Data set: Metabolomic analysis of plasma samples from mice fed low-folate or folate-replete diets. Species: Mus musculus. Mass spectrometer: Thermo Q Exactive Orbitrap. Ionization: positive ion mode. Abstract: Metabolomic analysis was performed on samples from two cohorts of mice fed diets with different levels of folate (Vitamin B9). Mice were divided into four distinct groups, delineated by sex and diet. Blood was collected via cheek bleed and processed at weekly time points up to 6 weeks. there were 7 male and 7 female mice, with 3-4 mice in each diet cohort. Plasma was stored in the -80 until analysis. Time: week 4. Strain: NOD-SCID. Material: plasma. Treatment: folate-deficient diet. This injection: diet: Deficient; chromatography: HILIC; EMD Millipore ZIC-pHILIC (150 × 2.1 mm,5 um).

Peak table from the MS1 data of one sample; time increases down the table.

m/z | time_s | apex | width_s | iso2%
307.083 | 724 | 2.7e5 | 10 | -
641.148 | 724 | 2.0e5 | 7 | -
613.158 | 725 | 9.0e5 | 11 | -
616.159 | 725 | 2.3e5 | 8 | -
931.613 | 725 | 1.5e5 | 11 | -
904.588 | 726 | 2.7e5 | 38 | -
128.953 | 726 | 2.1e5 | 33 | -
735.571 | 726 | 2.0e5 | 23 | -
808.581 | 728 | 4.8e5 | 130 | -
755.631 | 728 | 2.7e5 | 16 | -
754.076 | 728 | 1.8e5 | 8 | -
250.051 | 729 | 3.9e5 | 41 | -
798.870 | 730 | 2.1e5 | 8 | -
220.925 | 730 | 1.8e5 | 37 | -
126.103 | 731 | 1.3e5 | 11 | -
175.144 | 732 | 3.3e5 | 11 | -
313.175 | 732 | 1.3e5 | 12 | -
375.053 | 735 | 1.4e5 | 6 | -
164.921 | 736 | 3.4e5 | 11 | -
212.087 | 736 | 2.4e5 | 71 | -
812.668 | 736 | 1.6e5 | 15 | -
177.039 | 736 | 1.5e5 | 5 | -
142.939 | 737 | 5.7e5 | 16 | -
262.888 | 737 | 3.3e5 | 16 | -
853.430 | 737 | 1.8e5 | 8 | -
84.508 | 737 | 1.2e5 | 24 | -
813.682 | 738 | 7.6e5 | 63 | -
787.662 | 738 | 5.0e5 | 27 | -
798.782 | 738 | 4.1e5 | 15 | -
814.629 | 738 | 3.4e5 | 53 | -
809.585 | 738 | 2.9e5 | 44 | -
84.284 | 738 | 2.6e5 | 103 | -
87.399 | 738 | 2.5e5 | 95 | -
194.085 | 738 | 2.3e5 | 82 | -
213.094 | 738 | 2.0e5 | 80 | -
847.227 | 738 | 1.1e5 | 11 | -
836.545 | 739 | 2.6e5 | 8 | -
220.916 | 739 | 2.1e5 | 8 | -
83.060 | 741 | 2.5e5 | 168 | -
103.955 | 741 | 1.8e5 | 83 | -
801.673 | 741 | 1.6e5 | 9 | -
87.511 | 741 | 1.2e5 | 24 | -
212.081 | 741 | 1.1e5 | 13 | -
814.686 | 742 | 4.3e5 | 39 | -
176.962 | 742 | 4.2e5 | 11 | -
133.028 | 742 | 3.5e5 | 7 | -
137.983 | 742 | 2.9e5 | 12 | -
248.022 | 742 | 2.8e5 | 6 | -
212.084 | 742 | 2.7e5 | 68 | -
212.106 | 742 | 2.7e5 | 37 | -
152.047 | 742 | 1.8e5 | 68 | -
202.180 | 742 | 1.7e5 | 74 | -
627.533 | 742 | 1.3e5 | 9 | -
214.099 | 743 | 2.9e5 | 33 | -
212.104 | 743 | 2.2e5 | 48 | -
369.351 | 743 | 2.0e5 | 34 | -
799.666 | 743 | 1.9e5 | 12 | -
832.582 | 743 | 1.4e5 | 9 | -
212.014 | 743 | 1.3e5 | 47 | -
904.590 | 744 | 1.9e5 | 15 | -
212.178 | 744 | 1.2e5 | 9 | -
210.061 | 746 | 5.1e5 | 11 | -
785.649 | 746 | 3.6e5 | 70 | -
193.034 | 748 | 2.2e5 | 8 | -
312.971 | 748 | 1.9e5 | 6 | -
803.581 | 748 | 1.6e5 | 11 | -
790.619 | 748 | 1.6e5 | 31 | -
215.094 | 748 | 1.3e5 | 13 | -
256.030 | 749 | 4.4e5 | 12 | -
230.990 | 750 | 1.9e5 | 6 | -
121.966 | 750 | 1.8e5 | 96 | -
274.041 | 750 | 1.8e5 | 13 | -
407.030 | 751 | 1.4e5 | 5 | -
772.582 | 751 | 1.4e5 | 20 | -
400.244 | 751 | 1.4e5 | 90 | -
95.060 | 752 | 3.9e5 | 121 | -
297.056 | 752 | 3.8e5 | 11 | -
104.071 | 752 | 2.9e5 | 48 | -
160.076 | 752 | 2.6e5 | 36 | -
155.107 | 752 | 1.8e5 | 97 | -
402.226 | 752 | 1.5e5 | 9 | -
145.985 | 752 | 1.4e5 | 43 | -
236.998 | 753 | 5.0e5 | 14 | -
276.196 | 753 | 2.7e5 | 116 | -
194.118 | 753 | 1.9e5 | 104 | -
165.113 | 753 | 1.8e5 | 89 | -
122.084 | 753 | 1.7e5 | 12 | -
365.207 | 753 | 1.7e5 | 84 | -
70.065 | 755 | 3.9e5 | 18 | -
853.432 | 755 | 3.1e5 | 8 | -
910.127 | 755 | 2.8e5 | 7 | -
192.168 | 755 | 1.9e5 | 155 | -
168.069 | 755 | 1.9e5 | 65 | -
344.184 | 756 | 2.7e5 | 18 | -
140.108 | 756 | 1.9e5 | 13 | -
155.079 | 758 | 3.1e5 | 19 | -
177.061 | 758 | 1.5e5 | 14 | -
832.582 | 758 | 1.4e5 | 38 | -
168.138 | 759 | 1.3e5 | 43 | -
735.723 | 761 | 2.9e5 | 13 | -
